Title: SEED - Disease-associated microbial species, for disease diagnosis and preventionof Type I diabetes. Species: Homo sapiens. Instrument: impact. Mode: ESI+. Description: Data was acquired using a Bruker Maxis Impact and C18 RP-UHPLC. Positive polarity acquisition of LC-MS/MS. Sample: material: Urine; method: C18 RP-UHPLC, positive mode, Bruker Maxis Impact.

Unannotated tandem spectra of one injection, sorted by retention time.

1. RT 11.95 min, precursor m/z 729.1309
158.9620 4
226.9480 6
706.1342 100
706.4683 97
706.8026 75
707.1382 40
707.4740 14
710.9544 4
711.2047 5
711.4611 5
725.4755 6
725.7089 3
725.8163 3

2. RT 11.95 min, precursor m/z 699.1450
90.9750 8
158.9610 21
226.9477 100
294.9324 6
362.9173 15
409.2605 8
430.9084 7
447.2811 4
467.2937 5
525.3406 5
554.3599 4
695.7120 10
695.9548 6
696.2084 6
696.4484 17
696.6974 13
696.9539 12
697.1909 10
697.4369 5

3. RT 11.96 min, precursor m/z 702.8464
90.9749 5
158.9615 27
226.9474 100
227.9513 5
362.9187 15
389.2453 3
409.2648 3
430.9038 6
438.2840 6
438.7800 5
467.2987 5
496.3171 4
496.8222 4
688.9597 3
689.1956 4
689.7015 3
699.4493 4
699.7050 8
699.9528 17
700.2009 14
700.4567 12
700.7007 6

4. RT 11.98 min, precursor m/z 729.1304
226.9466 5
706.1339 85
706.4690 100
706.8018 68
707.1370 33
707.4696 16
707.8047 4
710.9532 4
711.2083 6
711.4549 6
711.7087 4
725.4774 6
725.8220 4

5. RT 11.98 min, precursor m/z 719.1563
158.9611 29
175.1313 9
226.9474 100
243.9366 17
265.9601 10
351.2162 10
362.9232 14
380.2399 14
389.2395 19
409.2559 13
438.2823 18
438.7870 11
447.2820 26
467.2953 17
496.3178 10
505.3226 17
525.3354 11
554.3616 13
563.3581 21
621.4085 17
679.4427 26
699.7007 16
699.9564 34
700.2017 40
700.4514 25
700.6971 23
715.4739 12
715.7981 22
716.1401 16
716.4666 15

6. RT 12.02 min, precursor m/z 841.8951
90.9760 2
129.9852 2
158.9622 9
216.9171 3
226.9471 71
227.9509 2
265.9570 2
294.9333 7
296.9863 2
362.9193 25
430.9031 23
498.8918 6
818.2153 4
818.5419 5
824.0349 3
824.7700 4
825.0278 4
838.3061 2
838.5375 4
839.0341 2
839.5453 5
841.8964 100

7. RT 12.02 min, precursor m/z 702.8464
90.9755 9
158.9625 23
226.9467 100
294.9346 4
351.2233 4
362.9181 14
365.1288 3
380.2317 3
430.9033 9
438.2788 3
438.7787 3
447.2798 5
467.2961 4
467.7956 4
496.3170 6
496.8232 4
505.3270 3
525.3416 5
525.8433 4
688.9476 4
689.1906 4
699.3622 3
699.4533 6
699.7014 10
699.9518 24
700.1992 20
700.4528 17
700.7015 12
700.9518 6

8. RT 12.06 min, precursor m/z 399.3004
129.9857 14
397.2764 3
397.3102 3
399.2998 100

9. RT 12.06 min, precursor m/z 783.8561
158.9606 3
226.9477 8
243.9381 3
265.9572 3
362.9176 2
379.9017 1
420.8528 2
466.8515 2
488.8369 1
496.3303 1
496.8188 1
534.8521 1
670.8099 1
706.4658 1
747.2402 1
765.0048 1
765.2289 1
765.5019 1
766.2341 2
768.9973 1
769.2521 1
769.4956 3
769.7433 3
769.9941 2
770.2345 1
780.0068 2
780.2596 6
780.4195 1
780.4979 6
780.7490 11
780.8844 1
781.0013 9
781.2520 4
781.4996 3
781.7485 1
783.8563 100

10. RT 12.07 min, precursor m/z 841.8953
90.9756 5
158.9620 12
226.9477 61
265.9594 3
294.9316 6
362.9173 20
430.9052 20
431.9094 3
498.8899 6
791.9854 2
806.0196 2
817.8845 2
818.2139 3
818.5374 6
818.8702 2
819.2070 4
824.7802 2
825.0342 3
827.7767 2
838.4897 2
838.7944 2
839.5467 5
841.8976 100

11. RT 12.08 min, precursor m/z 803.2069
90.9735 3
158.9604 5
216.9221 3
218.9140 2
226.9471 23
265.9583 7
294.9309 2
362.9195 4
754.8368 3
755.1597 3
755.5062 2
765.9896 2
766.4835 2
769.2468 3
769.9894 2
783.5223 27
783.7563 5
783.8574 28
784.0070 4
784.1962 20
784.5191 13
784.8578 8
785.1960 3
790.7574 2
791.2526 2
791.5125 3
791.7556 4
799.5165 5
799.8647 2
800.4886 3
801.0102 2
801.4479 2
801.5078 4
803.2034 100

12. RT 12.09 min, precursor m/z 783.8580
158.9626 4
226.9476 10
243.9345 2
362.9189 3
379.9060 1
420.8498 2
438.7771 1
466.8585 2
534.8379 2
706.1315 2
746.9652 1
747.4695 1
747.9731 1
750.3990 1
766.2430 2
766.4914 2
768.7428 1
769.0013 1
769.2439 2
769.4921 2
769.7457 3
769.9946 4
770.2396 3
770.5132 2
780.0105 3
780.2527 5
780.5013 7
780.7486 17
780.9946 8
781.2457 6
781.5109 5
781.6684 1
781.7504 2
781.9953 2
783.8557 100
